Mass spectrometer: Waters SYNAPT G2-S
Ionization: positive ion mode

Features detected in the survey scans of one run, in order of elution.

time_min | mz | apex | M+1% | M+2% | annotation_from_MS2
2.52 | 251.126 | 5.2e3 | - | - |
2.52 | 236.092 | 4.6e3 | - | - |
2.52 | 249.111 | 4.6e3 | - | - |
2.52 | 207.065 | 4.4e3 | - | - |
2.52 | 274.106 | 2.2e3 | - | - |
2.58 | 525.287 | 2.1e5 | - | - |
2.58 | 130.050 | 1.1e5 | - | - |
2.58 | 220.097 | 8.9e3 | - | - |
2.58 | 369.151 | 7.3e3 | - | - |
2.58 | 149.096 | 5.9e3 | - | - |
2.58 | 131.086 | 2.3e3 | - | - |
2.66 | 232.985 | 5.3e4 | - | - |
2.66 | 193.050 | 3.1e4 | - | - |
2.66 | 226.968 | 2.4e4 | - | - |
2.66 | 267.995 | 1.1e4 | - | - |
2.66 | 451.193 | 9.2e3 | - | - |
2.66 | 211.144 | 7.6e3 | - | - |
2.66 | 163.007 | 5.9e3 | - | - |
2.66 | 260.090 | 5.4e3 | - | - |
2.66 | 192.102 | 5.1e3 | - | - |
2.66 | 252.017 | 2.7e3 | - | - |
2.66 | 287.000 | 2.6e3 | - | - |
2.72 | 237.073 | 3.2e4 | - | - |
2.72 | 109.065 | 1.2e4 | - | - |
2.72 | 206.079 | 1.1e4 | - | - |
2.72 | 738.414 | 2.2e3 | - | - |
2.80 | 330.100 | 1.7e6 | - | - | C17H17ClN3O2+
2.80 | 287.058 | 1.7e5 | - | - |
2.80 | 272.185 | 7.8e4 | - | - |
2.80 | 209.047 | 5.9e4 | - | - |
2.80 | 344.206 | 4.9e4 | - | - |
2.80 | 215.139 | 5.7e3 | - | - |
2.87 | 288.084 | 1.6e4 | - | - |
2.87 | 240.123 | 1.1e4 | - | - |
2.87 | 137.060 | 1.1e4 | - | - |
2.87 | 316.212 | 9.8e3 | - | - |
2.87 | 129.067 | 7.0e3 | - | - |
2.87 | 548.318 | 6.9e3 | 43 | - |
2.87 | 307.116 | 3.9e3 | - | - |
2.87 | 425.177 | 3.7e3 | - | - |
2.87 | 227.126 | 2.8e3 | - | - |
2.95 | 239.089 | 3.5e4 | - | - |
2.95 | 287.100 | 2.0e4 | 13 | - |
2.95 | 689.909 | 1.8e4 | - | - |
2.95 | 506.131 | 1.6e4 | - | - |
2.95 | 265.104 | 1.0e4 | - | - |
2.95 | 193.050 | 9.0e3 | - | - |
2.95 | 120.081 | 7.4e3 | - | - |
2.95 | 149.060 | 6.2e3 | - | - |
2.95 | 508.130 | 5.4e3 | - | - |
2.95 | 207.100 | 4.9e3 | - | - |
2.95 | 548.570 | 4.6e3 | - | - |
2.95 | 189.090 | 2.4e3 | - | - |
3.01 | 345.151 | 1.6e4 | - | - |
3.01 | 399.125 | 9.9e3 | - | - |
3.01 | 221.079 | 6.6e3 | - | - |
3.01 | 383.131 | 5.5e3 | - | - |
3.01 | 209.079 | 4.7e3 | - | - |
3.01 | 245.131 | 4.1e3 | - | - |
3.01 | 407.129 | 3.3e3 | - | - |
3.07 | 330.100 | 5.5e5 | 16 | 30 | C17H17ClN3O2+
3.07 | 287.058 | 1.9e4 | - | - |
3.07 | 191.070 | 1.7e4 | - | - |
3.07 | 328.212 | 1.4e4 | 21 | - |
3.07 | 346.221 | 1.0e4 | - | - |
3.07 | 230.078 | 9.4e3 | - | - |
3.07 | 261.110 | 3.1e3 | - | - |
3.07 | 426.507 | 2.2e3 | - | - |
3.07 | 710.074 | 2.1e3 | - | - |
3.15 | 843.623 | 9.2e4 | 53 | - |
3.15 | 843.373 | 8.2e4 | 91 | - |
3.15 | 675.100 | 5.6e4 | - | - |
3.15 | 675.300 | 5.1e4 | - | - |
3.15 | 674.900 | 5.1e4 | - | - |
3.15 | 177.055 | 4.7e4 | - | - |
3.15 | 843.122 | 4.4e4 | - | - |
3.15 | 675.500 | 3.2e4 | - | - |
3.15 | 284.185 | 2.4e4 | - | - |
3.15 | 387.162 | 1.3e4 | - | - |
3.15 | 291.130 | 1.1e4 | - | - |
3.15 | 311.146 | 5.9e3 | - | - |
3.15 | 549.311 | 5.7e3 | - | - |
3.15 | 269.150 | 3.7e3 | - | - |
3.15 | 426.257 | 2.5e3 | 41 | - |
3.15 | 337.163 | 2.0e3 | - | - |
3.21 | 698.105 | 4.0e4 | - | - |
3.21 | 697.905 | 3.6e4 | 19 | - |
3.21 | 698.305 | 3.1e4 | - | - |
3.21 | 698.506 | 2.2e4 | - | - |
3.21 | 697.704 | 1.9e4 | 68 | - |
3.21 | 188.071 | 1.2e4 | - | - |
3.21 | 130.066 | 7.0e3 | - | - |
3.21 | 309.130 | 6.5e3 | - | - |
3.21 | 385.146 | 6.4e3 | 19 | - |
3.21 | 253.104 | 6.2e3 | - | - |
3.21 | 146.060 | 4.4e3 | - | - |
3.21 | 828.418 | 2.6e3 | - | - |
3.30 | 426.051 | 1.9e4 | - | - |
3.30 | 428.049 | 7.3e3 | - | - |
3.30 | 346.095 | 6.5e3 | - | - |
3.30 | 273.167 | 3.0e3 | - | - |
3.30 | 532.292 | 3.0e3 | - | - |
3.30 | 247.095 | 2.3e3 | - | - |
3.30 | 277.104 | 2.2e3 | - | - |
3.30 | 229.141 | 2.0e3 | - | - |
3.36 | 410.056 | 6.8e4 | - | - | C17H17ClN3O5S+
3.36 | 332.243 | 1.6e4 | - | - |
3.36 | 469.177 | 5.2e3 | - | - |
3.36 | 287.146 | 4.8e3 | - | - |
3.36 | 429.186 | 4.4e3 | - | - |
3.36 | 203.070 | 4.1e3 | - | - |
3.36 | 178.086 | 2.7e3 | - | - |
3.36 | 282.131 | 2.4e3 | - | - |
3.36 | 351.107 | 2.1e3 | - | - |
3.36 | 277.141 | 2.0e3 | - | - |
3.44 | 462.233 | 6.6e3 | 31 | - |
3.44 | 221.079 | 6.4e3 | - | - |
3.44 | 706.972 | 4.4e3 | - | - |
3.44 | 269.136 | 4.0e3 | - | - |
3.44 | 237.043 | 3.9e3 | - | - |
3.44 | 367.135 | 3.6e3 | - | - |
3.44 | 209.116 | 2.9e3 | - | - |
3.44 | 235.169 | 2.6e3 | - | - |
3.44 | 706.771 | 2.3e3 | - | - |
3.44 | 447.198 | 2.2e3 | - | - |
3.50 | 170.061 | 7.0e5 | - | - |
3.50 | 330.100 | 9.5e4 | - | - | C17H17ClN3O2+
3.50 | 332.097 | 2.8e4 | - | - |
3.50 | 115.055 | 2.6e4 | - | - |
3.50 | 267.120 | 1.4e4 | - | - |
3.50 | 225.110 | 9.2e3 | - | - |
3.50 | 118.066 | 7.6e3 | - | - |
3.50 | 358.222 | 5.7e3 | - | - |
3.56 | 346.095 | 1.3e5 | - | - |
3.56 | 348.092 | 3.7e4 | - | - |
3.56 | 205.086 | 1.7e4 | - | - |
3.56 | 227.175 | 5.1e3 | - | - |
3.56 | 199.180 | 2.8e3 | - | - |
3.64 | 421.146 | 3.1e4 | 21 | - |
3.64 | 130.065 | 2.0e4 | - | - |
3.64 | 363.142 | 9.1e3 | - | - |
3.64 | 383.131 | 7.0e3 | - | - |
3.64 | 159.117 | 6.9e3 | - | - |
3.70 | 360.110 | 1.9e4 | - | - |
3.70 | 738.649 | 8.0e3 | - | - |
3.70 | 738.399 | 6.3e3 | 109 | - |
3.70 | 233.117 | 3.0e3 | - | - |
3.70 | 621.358 | 2.4e3 | 38 | - |
3.70 | 591.323 | 2.4e3 | - | - |
3.70 | 621.107 | 2.3e3 | 81 | - |
3.70 | 273.111 | 2.0e3 | - | - |
3.78 | 483.146 | 8.6e3 | - | - |
3.78 | 591.122 | 2.5e3 | - | - |
3.78 | 326.196 | 2.0e3 | - | - |
3.84 | 185.115 | 3.6e4 | - | - |
3.84 | 251.125 | 1.2e4 | - | - |
3.84 | 425.143 | 4.0e3 | - | - |
3.93 | 265.104 | 9.7e3 | 15 | - |
3.93 | 661.325 | 4.0e3 | 31 | - |
3.99 | 330.100 | 4.4e6 | - | - | C17H17ClN3O2+
3.99 | 332.098 | 1.5e6 | - | - |
3.99 | 209.047 | 4.1e5 | - | - |
3.99 | 287.058 | 1.5e5 | - | - |
3.99 | 328.211 | 1.3e4 | - | - |
3.99 | 333.130 | 4.8e3 | - | - |
3.99 | 133.065 | 3.1e3 | - | - |
3.99 | 182.057 | 3.0e3 | - | - |
4.05 | 435.125 | 2.0e4 | 22 | - |
4.05 | 235.094 | 1.1e4 | - | - |
4.05 | 395.132 | 6.9e3 | - | - |
4.05 | 191.107 | 6.5e3 | - | - |
4.05 | 139.007 | 4.4e3 | - | - |
4.13 | 721.575 | 1.5e4 | 65 | - |
4.13 | 391.133 | 1.1e4 | - | - |
4.13 | 721.323 | 1.1e4 | 117 | - |
4.13 | 717.882 | 9.8e3 | 83 | - |
4.13 | 385.119 | 8.6e3 | - | - |
4.13 | 135.117 | 4.6e3 | - | - |
4.13 | 172.976 | 2.3e3 | - | - |
4.19 | 293.147 | 7.6e5 | 12 | 1 |
4.19 | 369.151 | 3.1e5 | 14 | 3 | C16H26NaO8+
4.19 | 271.165 | 2.4e5 | - | - | C13H23N2O4+
4.19 | 130.050 | 4.5e4 | - | - |
4.19 | 254.139 | 3.0e4 | - | - |
4.19 | 147.077 | 2.2e4 | - | - |
4.19 | 125.096 | 1.8e4 | - | - |
4.19 | 311.148 | 1.4e4 | 19 | - |
4.19 | 315.129 | 1.4e4 | - | - |
4.19 | 344.079 | 1.2e4 | - | - |
4.19 | 249.110 | 6.4e3 | - | - |
4.19 | 253.154 | 6.3e3 | - | - |
4.19 | 286.201 | 5.0e3 | - | - |
4.19 | 107.086 | 4.9e3 | - | - |
4.19 | 259.093 | 4.4e3 | - | - |
4.19 | 455.183 | 4.1e3 | - | - |
4.19 | 385.146 | 3.7e3 | - | - |
4.19 | 219.101 | 2.6e3 | - | - |
4.27 | 429.172 | 2.8e4 | - | - |
4.27 | 509.161 | 1.2e4 | - | - |
4.27 | 267.120 | 8.2e3 | - | - |
